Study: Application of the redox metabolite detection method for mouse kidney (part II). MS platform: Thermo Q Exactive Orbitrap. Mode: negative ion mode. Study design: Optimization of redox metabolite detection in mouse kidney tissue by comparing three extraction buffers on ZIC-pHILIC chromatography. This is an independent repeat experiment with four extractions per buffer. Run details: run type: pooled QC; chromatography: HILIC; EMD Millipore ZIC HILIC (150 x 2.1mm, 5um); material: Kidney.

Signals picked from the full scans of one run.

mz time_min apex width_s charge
526.828 19.78 1.1e5 4 -
633.297 19.78 9.2e4 14 -
666.282 19.78 8.4e4 12 -
683.443 19.78 6.8e4 8 -
123.971 19.78 6.3e4 18 -
171.066 19.78 6.0e4 9 -
583.799 19.78 5.9e4 4 -
462.849 19.78 5.9e4 7 -
472.850 19.78 5.8e4 13 -
578.815 19.78 5.7e4 22 -
295.405 19.78 4.8e4 7 -
330.896 19.78 4.6e4 4 -
682.770 19.80 1.1e5 32 -
930.693 19.80 4.5e5 30 -
579.811 19.80 3.1e5 12 -
738.760 19.80 2.7e5 27 -
397.860 19.80 1.9e5 42 -
134.986 19.80 1.5e5 52 -
950.690 19.80 1.2e5 21 -
719.266 19.80 8.4e4 7 -
874.701 19.80 8.3e4 6 -
356.885 19.80 7.2e4 5 -
402.872 19.80 7.1e4 12 -
789.408 19.80 7.1e4 6 -
497.830 19.80 6.0e4 3 -
661.777 19.80 5.2e4 28 -
427.854 19.80 4.8e4 15 -
588.795 19.80 4.5e4 3 -
368.384 19.83 1.4e5 30 -
908.710 19.83 9.5e4 27 -
640.781 19.83 9.3e4 15 1
189.943 19.83 9.2e4 46 -
788.736 19.83 7.3e4 6 -
654.787 19.83 6.7e4 24 -
169.087 19.83 5.7e4 15 -
568.813 19.83 5.5e4 4 -
947.682 19.83 4.7e4 9 -
288.887 19.83 4.7e4 4 -
154.015 19.83 4.6e4 21 -
398.361 19.83 4.6e4 4 -
